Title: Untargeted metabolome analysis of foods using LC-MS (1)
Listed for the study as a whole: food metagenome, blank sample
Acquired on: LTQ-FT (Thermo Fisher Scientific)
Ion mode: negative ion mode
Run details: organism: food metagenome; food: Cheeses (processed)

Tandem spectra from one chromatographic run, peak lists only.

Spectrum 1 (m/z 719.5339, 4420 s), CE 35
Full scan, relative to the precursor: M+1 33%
659.5901/100
283.3523/2
281.3330/3
256.2901/2
255.1406/1

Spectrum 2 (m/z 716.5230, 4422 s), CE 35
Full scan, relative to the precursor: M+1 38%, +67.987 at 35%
697.5920/1
626.3762/1
480.4417/2
478.4288/6
460.4019/2
452.3601/12
434.3046/3
283.3463/4
281.2965/100
255.2825/42
253.2352/6

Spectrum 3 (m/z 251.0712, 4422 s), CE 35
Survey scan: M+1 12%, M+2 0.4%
233.1837/7
224.1294/30
223.1456/100
222.0305/65
209.1529/26
208.1164/67
207.0069/84
206.0125/17
195.1200/17
193.1524/5
181.0852/3
180.1318/7
169.0101/4
148.9606/16

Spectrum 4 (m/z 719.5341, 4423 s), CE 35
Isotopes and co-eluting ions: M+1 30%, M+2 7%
659.5812/100
255.2468/2

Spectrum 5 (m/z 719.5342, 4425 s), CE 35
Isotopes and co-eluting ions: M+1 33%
701.2982/1
659.5543/100
469.0381/1
283.3559/3
281.2858/3
256.2875/1

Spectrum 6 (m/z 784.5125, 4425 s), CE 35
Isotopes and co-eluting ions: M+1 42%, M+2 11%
748.0767/1
697.4561/100
577.4623/1
454.2839/3
435.3673/4
433.4310/2
419.2816/3
417.3082/14
415.3795/5
279.1669/3
277.3407/1

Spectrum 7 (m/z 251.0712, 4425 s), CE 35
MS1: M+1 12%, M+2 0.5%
236.1913/6
235.0389/7
233.9968/5
223.9809/19
223.1892/88
222.0365/36
217.0026/5
209.0563/24
208.0457/60
207.1203/100
195.0294/13
194.0500/7
193.1374/10
181.1418/10
180.0370/11
179.0480/12
164.9307/5
148.9619/17

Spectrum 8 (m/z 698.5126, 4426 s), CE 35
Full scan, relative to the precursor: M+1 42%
664.2616/2
640.3988/1
613.4165/1
521.2368/1
512.2801/2
436.4242/19
418.4599/7
340.7451/1
279.2098/100

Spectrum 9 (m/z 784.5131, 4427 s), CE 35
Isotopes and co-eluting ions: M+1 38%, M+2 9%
716.4523/2
698.2266/2
697.3867/100
695.8528/1
454.2771/6
435.4572/2
433.3511/2
419.2774/2
417.3041/15
415.2859/5
413.3445/1
305.1389/1
281.3400/7
279.3020/3

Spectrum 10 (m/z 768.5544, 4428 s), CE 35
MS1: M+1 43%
750.1443/3
746.3986/1
731.9410/3
728.7804/1
678.3797/1
664.3228/2
554.5823/1
502.2551/1
480.5253/11
359.2976/1
356.1982/1
305.3587/100
282.8235/2

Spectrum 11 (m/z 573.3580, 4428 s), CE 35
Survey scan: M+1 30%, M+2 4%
555.4462/43
538.4714/3
537.1386/9
529.0927/6
526.8992/2
516.3485/3
444.3521/3
443.4307/100
427.2491/8
426.3952/63
425.2464/14
408.4047/21
372.3267/7
368.1385/3
311.1901/11
295.3174/17
277.3416/8
275.1312/5

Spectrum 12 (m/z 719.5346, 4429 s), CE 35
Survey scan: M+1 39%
661.4034/1
660.5987/72
659.6044/100
633.9603/1
255.2896/1

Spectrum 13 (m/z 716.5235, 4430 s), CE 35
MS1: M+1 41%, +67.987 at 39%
657.7783/1
480.2997/1
479.3947/1
478.3896/3
453.3477/1
452.4083/14
434.3263/2
281.3184/100
256.3076/6
255.2567/39
253.2496/8

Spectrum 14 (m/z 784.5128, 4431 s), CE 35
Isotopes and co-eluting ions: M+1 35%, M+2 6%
720.6874/1
716.6112/1
697.5411/100
696.9359/15
622.9363/1
454.2258/5
435.4103/6
433.3840/1
419.3370/4
417.2826/15
415.2756/5
283.2476/1
281.3368/8
279.3096/5

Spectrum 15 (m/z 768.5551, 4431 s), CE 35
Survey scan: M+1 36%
751.6971/1
749.6315/1
725.6668/2
724.5300/1
710.3145/2
707.0530/2
699.5568/1
672.4341/1
670.1239/4
660.3282/1
480.3756/13
331.3451/2
306.2321/2
305.3008/100
284.3102/1
283.2631/37
256.1426/2
255.0720/1

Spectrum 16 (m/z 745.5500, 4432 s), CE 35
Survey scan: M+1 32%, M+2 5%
730.8360/1
711.7285/4
699.5156/1
685.6655/100
631.5450/4
618.3036/1
493.2689/1
430.3694/1
415.2204/3
355.4041/1
282.2626/13
280.1370/5

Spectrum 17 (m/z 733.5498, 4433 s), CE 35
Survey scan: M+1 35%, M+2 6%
673.5998/100
645.4425/2

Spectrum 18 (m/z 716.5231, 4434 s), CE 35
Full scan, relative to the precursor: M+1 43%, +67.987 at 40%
478.3586/4
453.3133/3
452.3522/15
281.2632/100
255.2955/39
253.2845/8

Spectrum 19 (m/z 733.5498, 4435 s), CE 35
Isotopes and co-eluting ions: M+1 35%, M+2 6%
688.5149/1
674.6186/55
673.6202/100

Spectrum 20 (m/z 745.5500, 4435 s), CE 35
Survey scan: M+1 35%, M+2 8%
699.0721/2
685.6223/100
486.0106/2
481.5109/1
283.2657/7
282.3206/6
278.9940/1

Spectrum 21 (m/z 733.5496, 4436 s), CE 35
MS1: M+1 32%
673.5770/100
645.5090/1

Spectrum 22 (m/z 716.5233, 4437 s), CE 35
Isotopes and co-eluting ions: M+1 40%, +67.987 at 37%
480.5870/1
478.4493/3
453.3835/4
452.3380/12
434.1633/2
283.2729/3
281.2404/100
255.2650/45
254.2776/1

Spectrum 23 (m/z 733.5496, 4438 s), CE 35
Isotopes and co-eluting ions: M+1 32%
674.6031/53
673.5812/100

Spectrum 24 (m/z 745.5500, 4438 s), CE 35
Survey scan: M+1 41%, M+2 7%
685.6085/100
573.5289/1
481.3275/2
480.4916/2
478.4194/2
283.3415/3
282.3507/7
281.3127/9

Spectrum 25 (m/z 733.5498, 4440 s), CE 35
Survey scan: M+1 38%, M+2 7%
673.6168/100
645.6197/2

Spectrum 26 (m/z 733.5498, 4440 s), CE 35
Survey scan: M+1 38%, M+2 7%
674.6606/68
673.6415/100

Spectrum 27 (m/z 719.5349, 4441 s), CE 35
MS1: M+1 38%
660.6011/82
659.6154/100
640.4675/1
468.5298/1
454.3458/1
283.7766/2
255.1949/1

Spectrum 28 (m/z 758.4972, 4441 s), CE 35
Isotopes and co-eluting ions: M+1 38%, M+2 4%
740.3163/2
711.9672/1
698.5375/2
690.5448/2
671.3826/100
477.9817/2
435.2006/1
415.3191/4
409.4902/1
391.2587/14
281.2768/2
255.2420/11

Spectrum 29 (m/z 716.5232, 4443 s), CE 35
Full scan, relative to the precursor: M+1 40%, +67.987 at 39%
478.2811/5
460.3132/1
453.4312/1
452.3273/11
283.3177/5
281.3418/100
255.2205/39
253.2549/11

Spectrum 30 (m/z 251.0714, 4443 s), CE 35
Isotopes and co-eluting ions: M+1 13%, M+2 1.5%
224.2016/9
223.1435/59
222.1069/26
214.8977/25
209.2312/17
208.0607/33
207.1982/100
206.0641/3
204.9942/11
197.1458/3
195.0977/5
180.0106/5
179.1833/14
168.8927/2
148.9718/3
99.0238/3
